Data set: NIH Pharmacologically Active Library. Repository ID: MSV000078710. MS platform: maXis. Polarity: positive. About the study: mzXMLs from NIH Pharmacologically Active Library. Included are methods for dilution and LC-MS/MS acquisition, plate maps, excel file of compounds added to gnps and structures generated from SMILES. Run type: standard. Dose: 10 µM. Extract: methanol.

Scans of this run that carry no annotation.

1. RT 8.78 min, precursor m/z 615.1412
615.149, 7910
613.390, 4851
612.913, 3284
612.408, 3955
583.379, 4031
476.856, 3433
422.997, 3284
403.976, 3582
402.989, 5371
359.067, 3730
357.066, 9404
355.076, 7241
333.067, 4553
315.062, 3730
303.064, 3284
302.056, 5371
300.066, 5522
299.052, 5894
284.931, 3657
283.042, 6567
281.053, 5298
269.993, 5298
266.995, 5894
255.222, 3208
240.953, 4031
239.093, 3508
223.079, 10000
222.086, 3879
190.160, 3284
185.151, 3433
150.037, 4180
149.069, 3208
149.048, 8062
147.827, 3284
147.068, 3359
131.040, 3657

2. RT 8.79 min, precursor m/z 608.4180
608.418, 10000
606.049, 278
605.407, 237
418.995, 457
402.983, 258
400.984, 898
357.063, 312
356.062, 722
355.067, 980
344.970, 319
335.060, 366
326.968, 359
324.978, 271
317.052, 464
300.055, 288
299.061, 911
287.004, 380
286.000, 285
285.008, 1593
283.044, 308
281.050, 1721
268.992, 518
268.004, 332
266.998, 1054
265.012, 424
241.087, 241
239.096, 762
237.108, 281
225.045, 268
221.082, 566
207.031, 312
167.054, 291
151.046, 312
150.042, 271
149.045, 932
147.062, 498

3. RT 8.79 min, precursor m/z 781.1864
781.181, 10000
778.410, 654
771.578, 638
721.440, 718
698.956, 686
613.427, 750
610.417, 1069
609.411, 734
583.402, 702
554.018, 829
475.279, 638
446.133, 638
445.310, 638
387.222, 638
384.872, 781
372.098, 750
359.032, 1339
357.073, 861
355.070, 702
337.873, 1116
299.062, 1307
286.027, 718
283.038, 654
266.992, 941
251.960, 861
228.049, 750
226.944, 941
225.043, 1053
209.015, 686
201.073, 686
199.136, 781
191.061, 718
157.084, 765
123.100, 670
122.098, 702
70.925, 893

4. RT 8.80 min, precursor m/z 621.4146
621.416, 10000
619.394, 2139
619.119, 751
618.485, 694
604.913, 919
582.873, 957
577.327, 807
562.384, 732
549.371, 788
523.227, 1276
522.215, 844
521.225, 1125
444.239, 769
438.198, 713
409.180, 807
369.204, 694
343.247, 788
340.349, 1313
335.065, 1989
333.061, 1744
319.059, 657
317.054, 2477
315.051, 2214
301.023, 1388
297.089, 694
271.089, 694
268.262, 769
241.964, 657
240.952, 713
226.947, 1351
225.976, 826
224.963, 826
223.098, 751
218.935, 882
161.136, 807
105.846, 844

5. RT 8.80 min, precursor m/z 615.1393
615.141, 10000
613.401, 2888
612.921, 2406
612.412, 2460
587.428, 2620
419.988, 4866
389.273, 2781
362.031, 4224
359.066, 2620
358.071, 2566
357.070, 7007
355.068, 4011
342.024, 2512
333.065, 3369
317.033, 2406
301.050, 2406
300.698, 2620
283.041, 2460
271.083, 2620
267.001, 5454
266.981, 3796
240.085, 2460
239.107, 2406
225.041, 2512
221.095, 2566
213.073, 2406
210.039, 2727
209.031, 2942
191.146, 3208
168.931, 3315
152.041, 2673
151.063, 2834
149.062, 2354
147.067, 2406
136.119, 2781
130.000, 2460

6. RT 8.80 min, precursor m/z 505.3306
505.327, 10000
503.387, 3049
503.328, 2000
502.710, 750
502.473, 2100
489.213, 1851
467.294, 1200
465.311, 1400
457.510, 1250
457.276, 1700
448.343, 1600
441.241, 1200
435.278, 1450
426.141, 1949
422.222, 2200
421.017, 1300
404.235, 1949
393.210, 1750
391.329, 2549
372.939, 1300
371.253, 1450
335.095, 1100
328.179, 1350
325.997, 1350
284.242, 2450
272.786, 1450
257.829, 2200
244.789, 1600
227.820, 1250
226.162, 1650
211.959, 2150
202.221, 1350
202.085, 2250
184.887, 1600
158.962, 2000
134.087, 2000

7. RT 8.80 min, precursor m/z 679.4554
679.459, 10000
677.449, 3259
676.419, 1777
653.452, 1037
624.389, 1482
608.404, 1210
604.355, 1062
552.327, 963
551.349, 988
537.406, 963
531.241, 1037
505.337, 1037
496.792, 1062
495.254, 1235
489.208, 988
463.515, 864
463.121, 938
451.874, 914
440.210, 1086
419.001, 914
383.151, 914
369.128, 864
357.165, 1210
357.139, 1062
341.018, 963
337.745, 1284
291.227, 889
270.981, 914
252.877, 839
216.940, 1185
213.006, 963
207.038, 839
151.188, 1185
149.044, 938
108.086, 914
94.065, 963

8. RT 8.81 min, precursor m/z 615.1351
615.143, 10000
612.918, 3333
545.396, 2634
521.221, 7256
418.257, 2742
402.980, 4033
358.062, 3171
357.064, 7637
356.071, 2634
355.066, 2795
346.971, 2527
333.064, 4355
315.058, 6665
300.050, 2634
287.003, 3818
285.008, 5376
281.051, 3118
271.077, 2581
269.001, 3765
266.986, 4624
241.086, 4839
239.750, 2957
223.085, 3872
222.077, 3872
221.082, 2688
206.898, 2634
197.866, 2795
167.063, 2581
151.044, 2688
149.059, 5107
149.040, 2957
147.066, 3926
135.004, 2795
96.922, 2688
87.006, 2581
65.009, 2742

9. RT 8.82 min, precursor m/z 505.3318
505.332, 10000
503.412, 1111
503.358, 1206
503.309, 920
502.398, 1301
501.382, 1270
496.332, 1365
495.250, 857
491.100, 857
467.325, 1301
463.773, 920
463.302, 1301
457.272, 1143
446.446, 1079
439.066, 1396
421.222, 1396
394.214, 920
375.192, 1270
363.286, 1047
320.106, 793
265.966, 1396
256.263, 1079
253.866, 1047
252.871, 1396
245.023, 1016
236.105, 1428
185.886, 1238
171.109, 1714
171.065, 1238
146.989, 1650
144.160, 889
135.048, 1428
132.986, 1365
129.989, 1492
109.102, 1746
95.089, 1365

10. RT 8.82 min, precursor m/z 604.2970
601.453, 2742
601.414, 2258
600.863, 2379
566.293, 2339
565.265, 5566
564.268, 5483
563.272, 5767
521.226, 3225
500.215, 1896
482.650, 1774
449.143, 1774
335.066, 5928
333.067, 10000
319.039, 2299
317.054, 5361
316.165, 1896
316.057, 1733
315.189, 2500
315.056, 4717
299.024, 3428
259.773, 1733
255.155, 1854
246.943, 1896
245.759, 2057
210.195, 2017
193.055, 2299
191.146, 2903
184.893, 2258
182.999, 2017
175.134, 2460
135.081, 1774
129.986, 3386
127.845, 1854
119.086, 1896
113.109, 1693
97.110, 1693

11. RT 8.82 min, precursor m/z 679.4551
679.459, 10000
677.454, 2661
676.459, 1624
665.536, 1688
661.609, 1753
657.367, 1364
622.795, 1169
609.476, 1851
491.285, 1461
481.317, 1655
440.201, 1201
439.225, 1169
437.279, 1655
387.117, 1493
371.139, 1396
355.074, 1688
351.841, 1721
343.122, 1169
329.219, 1461
307.101, 1948
304.306, 1266
289.089, 1461
271.132, 1331
262.262, 1396
259.950, 1266
233.172, 1169
225.038, 1266
222.912, 1136
204.099, 1234
199.030, 1461
184.888, 1364
175.134, 1688
165.132, 1591
120.052, 1655
99.080, 1364
94.065, 2435

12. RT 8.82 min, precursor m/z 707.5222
705.515, 2217
705.439, 2423
667.453, 2423
663.535, 2062
654.945, 2113
605.360, 2371
586.433, 3042
570.015, 2629
565.434, 2217
530.372, 4331
528.790, 2268
519.349, 2113
516.360, 2371
501.297, 2732
474.306, 3970
461.367, 2010
439.191, 2423
418.249, 10000
374.302, 2732
372.248, 2010
356.929, 2834
334.877, 2319
320.003, 2423
306.117, 2319
274.964, 2010
269.137, 2217
228.949, 2010
214.138, 2474
197.064, 2217
129.981, 2783
129.094, 2423
128.140, 2268
124.090, 3145
123.096, 6030
122.097, 8867
117.085, 2268

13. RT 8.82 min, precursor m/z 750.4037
748.488, 2233
712.379, 6558
711.386, 6606
710.805, 2000
710.391, 10000
709.378, 8604
699.473, 2047
695.345, 3582
693.353, 4373
653.298, 2186
652.426, 2000
643.388, 2047
599.756, 2000
553.420, 2372
546.828, 1953
541.026, 2279
510.839, 2000
491.153, 2000
482.003, 2233
449.283, 2698
410.764, 2094
394.068, 2233
387.205, 2883
375.188, 2233
358.213, 1953
321.250, 2047
282.062, 2094
243.942, 4094
243.006, 2140
232.893, 2094
227.205, 2047
210.016, 2372
193.177, 2465
163.115, 2465
141.072, 2047
117.092, 5723

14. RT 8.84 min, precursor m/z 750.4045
724.318, 975
712.391, 1862
711.386, 5566
711.273, 798
710.382, 4700
709.382, 10000
709.294, 1188
696.351, 1791
695.354, 1312
694.367, 2766
693.355, 1472
693.275, 833
684.085, 975
672.479, 975
664.451, 833
661.740, 798
637.279, 1028
612.410, 993
571.715, 1046
561.364, 851
489.189, 975
454.291, 798
434.115, 798
333.074, 886
321.202, 1205
317.042, 815
265.962, 780
226.945, 1099
216.230, 940
208.126, 780
197.123, 975
158.967, 1418
147.112, 886
129.994, 940
117.092, 958
115.076, 958

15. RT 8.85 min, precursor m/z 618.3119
616.138, 1979
615.560, 1161
615.063, 1240
582.363, 1082
557.480, 1610
526.319, 1293
524.230, 1477
523.222, 3904
522.973, 1451
522.222, 2111
521.224, 4062
510.530, 1214
498.229, 1187
444.402, 1240
337.085, 1267
336.067, 1504
335.062, 3220
335.024, 1108
334.068, 2031
333.069, 10000
323.159, 1135
317.058, 3113
316.064, 2006
315.056, 8945
299.024, 2349
295.090, 1320
255.055, 1267
219.088, 1055
204.951, 1293
198.809, 1636
191.144, 1345
187.916, 1082
186.210, 1425
158.974, 1345
148.997, 1187
135.111, 1267

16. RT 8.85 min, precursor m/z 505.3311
503.360, 4557
503.317, 9497
503.266, 6204
502.552, 4305
502.375, 2659
502.336, 7216
502.044, 2784
469.468, 5192
468.330, 3796
467.335, 8479
464.088, 3925
461.416, 2784
458.356, 3545
457.279, 4683
456.343, 3671
439.143, 3796
438.263, 4051
422.274, 5317
421.232, 10000
411.884, 3925
409.086, 5823
395.196, 4683
371.156, 3290
367.186, 2912
359.149, 3039
338.146, 5063
337.773, 4051
328.199, 5952
324.173, 3290
185.889, 5698
184.892, 4177
163.004, 5569
151.973, 3671
129.983, 9623
107.087, 4051
66.058, 5443

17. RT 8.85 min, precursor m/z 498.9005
496.348, 5669
494.845, 4029
482.315, 6566
478.372, 5971
471.307, 5074
458.399, 7611
455.340, 3880
450.405, 5520
435.231, 7611
403.321, 8206
403.237, 4029
390.175, 4626
357.205, 5223
356.194, 5372
331.971, 6269
304.144, 4329
283.798, 4926
265.972, 7760
263.267, 5971
244.078, 7166
234.839, 4029
226.957, 4477
226.148, 7463
215.069, 6269
202.137, 5074
196.107, 5971
193.095, 7909
185.889, 6566
184.895, 6120
159.092, 4926
158.966, 10000
133.099, 6417
130.897, 8057
129.981, 6715
117.099, 5669
44.968, 5669

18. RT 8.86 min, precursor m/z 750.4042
713.364, 600
712.390, 3081
711.382, 3850
710.385, 4587
709.538, 566
709.379, 10000
699.206, 498
696.341, 657
695.354, 1620
694.364, 1382
693.353, 1948
693.245, 487
677.390, 566
655.320, 714
653.306, 634
637.259, 544
629.455, 566
611.710, 600
611.419, 566
598.388, 566
562.363, 487
522.253, 498
521.206, 555
437.221, 612
433.119, 974
431.117, 532
392.805, 532
387.210, 850
369.164, 476
360.965, 555
329.158, 510
315.054, 702
303.210, 532
293.130, 589
153.071, 498
145.091, 679

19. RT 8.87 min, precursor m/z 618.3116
616.145, 3828
605.317, 1797
563.388, 1797
524.235, 2266
523.213, 2188
522.230, 2070
521.225, 10000
460.304, 2539
347.009, 1875
346.923, 1641
342.319, 1680
335.067, 3750
334.088, 1680
333.067, 7969
319.793, 1914
317.056, 2578
316.069, 1836
315.061, 6289
314.996, 1758
301.031, 1641
299.135, 2461
299.097, 1680
299.044, 1758
289.106, 1719
286.051, 1992
275.731, 1719
273.064, 2266
271.076, 2539
242.913, 1836
241.975, 2188
241.099, 1797
226.954, 1836
191.147, 3008
175.037, 1719
132.993, 1875
76.057, 1719

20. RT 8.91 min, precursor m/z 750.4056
729.682, 331
713.381, 496
713.308, 388
712.387, 1893
711.460, 325
711.379, 4309
710.384, 5337
709.379, 10000
709.287, 359
708.176, 302
695.356, 1094
694.349, 1802
693.355, 1938
655.300, 410
654.313, 365
653.307, 508
631.442, 314
616.018, 308
613.906, 308
565.718, 296
553.870, 291
521.224, 536
507.188, 399
487.183, 565
487.168, 399
471.158, 370
465.833, 342
447.146, 479
427.244, 370
387.214, 576
387.184, 325
385.236, 291
280.080, 342
251.080, 285
229.862, 291
204.074, 314

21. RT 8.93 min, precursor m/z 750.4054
728.500, 227
713.380, 329
712.379, 2595
711.382, 5986
710.381, 4912
710.230, 211
709.835, 272
709.379, 10000
697.352, 393
696.344, 434
695.347, 912
694.354, 1104
693.635, 227
693.348, 1858
679.437, 264
655.305, 256
653.454, 211
653.316, 795
631.430, 402
620.424, 211
488.299, 211
487.197, 300
472.155, 256
465.322, 211
401.184, 329
335.063, 247
332.163, 219
331.138, 256
315.056, 251
301.044, 243
251.090, 239
226.956, 308
208.126, 219
189.159, 402
147.119, 308
129.986, 227

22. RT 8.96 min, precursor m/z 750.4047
713.398, 261
713.377, 463
712.382, 2495
711.376, 4502
710.383, 6475
709.377, 10000
696.338, 710
695.350, 1163
694.352, 1349
693.346, 1390
656.331, 212
655.318, 228
654.331, 362
653.316, 424
632.423, 247
631.428, 218
555.201, 244
521.211, 287
505.187, 218
489.189, 296
487.174, 355
473.143, 235
447.151, 280
441.283, 345
388.211, 345
387.205, 374
351.087, 231
331.141, 280
301.030, 277
209.128, 274
135.004, 280

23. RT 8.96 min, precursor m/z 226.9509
225.142, 3269
210.131, 2595
210.109, 6538
210.079, 3750
209.112, 5190
208.114, 4136
199.131, 5190
199.105, 3943
198.126, 3269
198.098, 3174
197.118, 10000
196.106, 5000
195.109, 4614
195.089, 3174
186.097, 2886
184.100, 7886
183.092, 2788
182.936, 5000
182.081, 4424
181.070, 3557
171.103, 6060
170.095, 3462
169.079, 2981
168.084, 6440
159.100, 3655
156.079, 4519
149.090, 2981
145.955, 3557
144.081, 3845
131.083, 3269
129.071, 2595
116.058, 3557
115.961, 3557
114.888, 3557
80.044, 4519
50.072, 4136

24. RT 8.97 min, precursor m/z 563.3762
563.379, 10000
561.394, 5767
561.334, 1826
560.384, 1536
555.232, 1909
554.702, 1536
543.634, 1411
522.391, 1494
514.379, 2407
503.290, 1453
479.226, 1453
435.249, 1951
429.006, 1411
407.430, 1494
359.871, 1411
359.214, 1577
310.315, 3113
309.315, 1370
282.285, 1868
281.291, 1494
271.893, 1826
249.118, 1411
226.953, 4109
208.841, 1411
208.096, 2283
203.181, 2075
185.882, 1868
184.880, 1453
180.963, 1619
158.962, 5229
158.905, 1826
152.095, 1411
125.932, 1951
120.078, 1619
93.073, 1536
90.975, 1370

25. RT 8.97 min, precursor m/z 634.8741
631.886, 1624
621.582, 1255
619.390, 1550
593.337, 1698
585.528, 1255
554.360, 1476
553.376, 1808
552.412, 1365
551.337, 1255
548.009, 2103
483.318, 1292
479.244, 1698
470.224, 1476
455.991, 1476
397.218, 1698
390.294, 1328
377.202, 1255
374.008, 1476
362.924, 1292
335.029, 1328
332.193, 1365
313.209, 1882
301.123, 1328
289.907, 1403
288.898, 1771
285.199, 1255
273.167, 1512
264.005, 1660
250.890, 1439
249.124, 1328
242.958, 1956
226.949, 10000
216.931, 2103
190.159, 1439
158.969, 1698
136.114, 1476

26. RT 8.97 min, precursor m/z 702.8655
699.934, 1200
699.489, 1147
698.997, 1440
683.445, 1333
664.246, 1040
647.760, 1093
645.351, 2053
644.368, 1093
601.291, 1067
539.215, 1200
533.316, 1013
459.188, 1013
450.005, 987
428.869, 1067
418.903, 1067
403.114, 987
401.282, 1466
383.139, 1733
375.168, 1093
364.910, 1147
362.940, 1093
360.037, 1067
354.256, 1227
350.203, 1040
294.932, 987
287.162, 1067
276.940, 1254
269.090, 1120
266.982, 1093
265.956, 1067
227.955, 1360
226.951, 10000
211.021, 1147
184.874, 1093
159.963, 1067
158.963, 3279

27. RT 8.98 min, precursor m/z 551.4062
551.414, 9476
549.496, 4545
549.362, 10000
548.405, 6231
548.338, 8571
517.801, 4804
509.389, 4285
505.367, 6882
504.334, 4674
481.346, 5323
475.030, 5971
465.251, 6623
456.453, 7274
424.338, 4804
413.267, 4674
395.450, 7401
389.013, 4156
371.210, 5064
369.211, 5712
361.322, 4415
347.841, 4026
313.198, 4674
304.850, 5453
298.338, 8179
283.262, 5064
278.107, 5844
276.152, 6231
240.007, 7401
214.988, 4804
197.986, 4545
186.126, 5712
158.957, 4415
128.954, 6363
102.083, 4156

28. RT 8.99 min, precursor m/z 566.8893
565.368, 1859
564.816, 1959
564.382, 4673
563.363, 5830
559.093, 1508
552.556, 1658
545.333, 1709
497.283, 2061
493.288, 1407
476.954, 1508
432.338, 1558
416.295, 2462
405.251, 1709
401.864, 2312
387.291, 1759
385.386, 1407
341.114, 1909
328.326, 2211
317.127, 2312
310.323, 1608
296.906, 1458
282.278, 1809
275.200, 1458
263.080, 1809
252.871, 1909
243.943, 1959
240.970, 1508
226.949, 8843
225.880, 2412
219.209, 1809
206.880, 1859
175.948, 1658
164.830, 2111
162.130, 2815
158.965, 10000
129.991, 4121

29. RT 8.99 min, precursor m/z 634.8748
633.132, 1875
632.447, 1473
628.732, 1964
593.351, 1562
591.340, 1517
586.341, 1562
571.315, 2098
545.351, 1428
545.295, 1517
529.337, 1652
497.363, 1473
467.813, 1608
421.338, 1517
410.150, 1608
409.167, 1875
384.117, 1697
369.226, 1875
369.192, 1741
357.146, 1786
343.781, 1741
320.867, 1517
260.237, 1741
232.136, 1517
228.969, 2366
227.946, 1830
226.947, 10000
224.137, 2277
198.148, 2366
191.068, 1473
172.170, 2142
168.933, 1964
158.964, 6562
141.948, 1384
127.035, 1652
108.088, 2098
90.984, 1786

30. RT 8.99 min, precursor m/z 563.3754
563.373, 10000
561.397, 3252
561.387, 1115
560.405, 1177
547.333, 1177
541.394, 991
525.406, 1083
520.055, 991
501.433, 1362
497.279, 1270
493.292, 1238
485.428, 1270
480.241, 1362
478.311, 1053
472.241, 1393
376.803, 1332
372.342, 1146
370.333, 1177
369.211, 1207
367.221, 1270
357.138, 929
345.148, 1425
341.210, 1053
332.218, 1083
317.078, 1517
310.313, 898
309.328, 1270
297.184, 1022
289.897, 1207
282.273, 1177
273.954, 1053
268.950, 959
245.846, 991
226.951, 2539
184.888, 991
158.962, 2415

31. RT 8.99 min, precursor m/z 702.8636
701.335, 2172
700.982, 2122
690.801, 2273
671.586, 2122
664.329, 2727
645.375, 3435
629.339, 2676
619.370, 2323
576.216, 2273
484.828, 2070
391.175, 2222
383.123, 2222
367.179, 2172
362.921, 2524
339.040, 2122
326.993, 2323
315.100, 2424
307.155, 2524
306.123, 2273
294.941, 2122
281.052, 2981
265.962, 2576
226.950, 8081
223.061, 2627
218.914, 2070
204.175, 2020
196.976, 2576
175.808, 2524
172.109, 2070
158.962, 10000
156.067, 2070
144.975, 2524
129.984, 2122
107.039, 2474
90.980, 2878
75.881, 2878

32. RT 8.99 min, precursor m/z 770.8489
769.140, 2119
684.964, 1907
663.922, 2754
634.916, 1653
634.394, 2457
626.737, 1780
621.412, 1737
609.787, 1949
556.315, 2034
553.342, 1653
513.674, 1864
511.403, 1653
495.252, 1907
475.221, 2161
430.909, 2288
423.764, 2330
417.006, 1694
375.934, 1907
361.965, 1653
346.788, 1991
345.177, 2034
298.885, 2288
294.933, 1949
283.256, 1653
267.030, 1610
265.962, 3220
243.949, 1610
227.946, 1991
226.950, 10000
178.992, 1610
161.133, 1610
158.964, 3474
147.114, 1823
132.096, 1823
127.111, 2076
90.980, 1823

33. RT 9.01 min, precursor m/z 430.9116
429.321, 7251
429.258, 4065
428.450, 4834
428.422, 5933
428.310, 3955
416.233, 1318
401.304, 3845
392.797, 1099
388.336, 4834
386.413, 3076
386.217, 4285
360.129, 2417
329.205, 2856
320.185, 1208
319.142, 3625
316.339, 2197
312.309, 5273
312.281, 3845
311.290, 10000
311.248, 2417
300.154, 5054
289.207, 3516
265.120, 3735
247.275, 4175
230.158, 6152
196.115, 2527
186.057, 3625
184.891, 4504
179.078, 6152
158.965, 8022
129.984, 5166
123.074, 2856
109.100, 3845
96.037, 4065
90.977, 5054
83.118, 2417

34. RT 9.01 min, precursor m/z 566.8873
565.385, 3127
565.216, 2235
564.375, 2625
563.378, 4636
561.541, 2179
553.491, 1787
553.313, 2012
547.853, 2515
526.427, 1843
491.736, 2625
481.291, 2123
434.229, 2737
402.209, 1899
371.887, 2235
371.201, 2290
340.223, 1899
324.111, 2625
318.158, 1732
313.147, 2681
310.316, 2402
299.158, 3074
285.156, 2346
282.280, 2290
268.080, 2012
256.136, 2402
255.899, 2012
227.211, 2290
226.949, 10000
169.046, 2179
162.110, 1676
159.963, 2458
158.965, 6758
149.130, 1732
129.985, 2458
83.026, 2905
60.081, 2123

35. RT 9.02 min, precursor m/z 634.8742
617.438, 1488
611.374, 1384
565.306, 1418
562.334, 1246
537.393, 1281
536.416, 1315
504.815, 1384
443.327, 1211
411.128, 1384
409.156, 1384
383.339, 1315
366.907, 1246
362.922, 1592
346.801, 1211
317.104, 1315
306.275, 1522
301.217, 1246
293.222, 1522
283.260, 1384
282.173, 1281
267.181, 1973
242.959, 1730
240.947, 2561
226.950, 10000
213.085, 1349
208.175, 1626
200.099, 1626
188.938, 1211
184.897, 1696
169.092, 2249
165.002, 1418
159.966, 1522
158.965, 5503
139.063, 1349
127.054, 1488
123.078, 1349

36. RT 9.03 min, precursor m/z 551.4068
551.411, 10000
549.377, 1682
549.323, 2212
548.417, 2932
548.356, 1587
548.282, 2019
511.382, 1923
509.369, 1682
503.314, 2115
428.269, 1346
372.218, 2500
371.216, 2549
370.214, 1682
369.206, 2356
357.178, 1490
355.215, 1490
345.257, 1538
343.225, 1587
340.245, 1538
317.860, 1346
312.204, 2452
306.832, 2549
299.352, 2115
294.041, 1587
265.960, 1731
249.154, 2115
246.150, 1443
233.787, 1731
217.196, 1731
178.118, 2115
174.101, 2500
161.035, 1346
139.035, 2115
127.036, 1875

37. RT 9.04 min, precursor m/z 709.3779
709.377, 8525
707.469, 10000
707.387, 5474
707.334, 4106
707.148, 6211
706.804, 4316
706.455, 4946
703.749, 6211
698.831, 4631
693.339, 4421
684.942, 4316
669.435, 5684
666.312, 4736
663.428, 6528
655.444, 4841
655.322, 5264
565.335, 5474
551.303, 4421
537.398, 4421
514.241, 4526
495.264, 6104
475.206, 4211
417.257, 4631
399.126, 4316
394.752, 6104
389.203, 4316
327.034, 4316
325.312, 4211
294.929, 4946
253.065, 5054
228.209, 4946
198.245, 4211
152.837, 4526
135.004, 3894
129.989, 3894
121.060, 4316

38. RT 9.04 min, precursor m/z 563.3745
563.375, 10000
561.508, 1284
561.394, 1868
560.673, 1323
560.424, 1206
560.348, 1517
533.966, 1206
524.816, 1517
523.372, 1323
522.393, 1323
520.911, 1439
503.336, 1556
487.314, 1401
390.083, 1829
371.250, 1635
371.162, 1284
369.197, 1635
365.368, 1323
357.156, 1635
325.197, 1401
311.287, 1439
310.311, 1284
276.203, 1517
265.956, 1595
244.127, 1556
238.067, 1946
231.219, 1517
226.946, 2725
201.913, 1635
201.164, 1946
199.098, 1206
189.110, 1323
175.032, 1517
158.967, 4670
139.070, 1674
114.085, 1674

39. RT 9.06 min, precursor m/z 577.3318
577.330, 2186
548.257, 1576
528.405, 1318
519.607, 1350
474.802, 1576
424.249, 1383
412.152, 1318
411.136, 1318
409.147, 3313
402.228, 1287
394.711, 1287
375.206, 1350
355.163, 1639
350.132, 1318
333.199, 1254
277.219, 1383
244.965, 1672
243.971, 1543
242.960, 6011
241.964, 2732
240.957, 10000
238.914, 1254
236.145, 2186
222.951, 1962
222.946, 1287
221.155, 1479
199.103, 1447
196.949, 1350
188.945, 2155
186.929, 1962
168.936, 2573
150.848, 1736
133.984, 1511
129.987, 1511
122.930, 1479
97.106, 2316

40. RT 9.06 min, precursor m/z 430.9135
429.327, 5391
429.257, 3218
429.175, 3303
428.377, 3044
428.284, 4521
391.270, 2000
389.190, 2957
323.265, 3652
317.132, 2957
315.153, 1044
311.293, 7998
276.050, 2610
275.132, 2869
274.172, 2174
266.248, 3652
259.160, 2610
257.111, 3740
247.193, 2783
232.212, 2869
226.995, 3826
210.126, 3130
198.090, 3044
197.144, 956
186.127, 4783
184.888, 3391
166.991, 2522
158.965, 10000
120.078, 2869
109.073, 4348
90.979, 3564
78.963, 3479
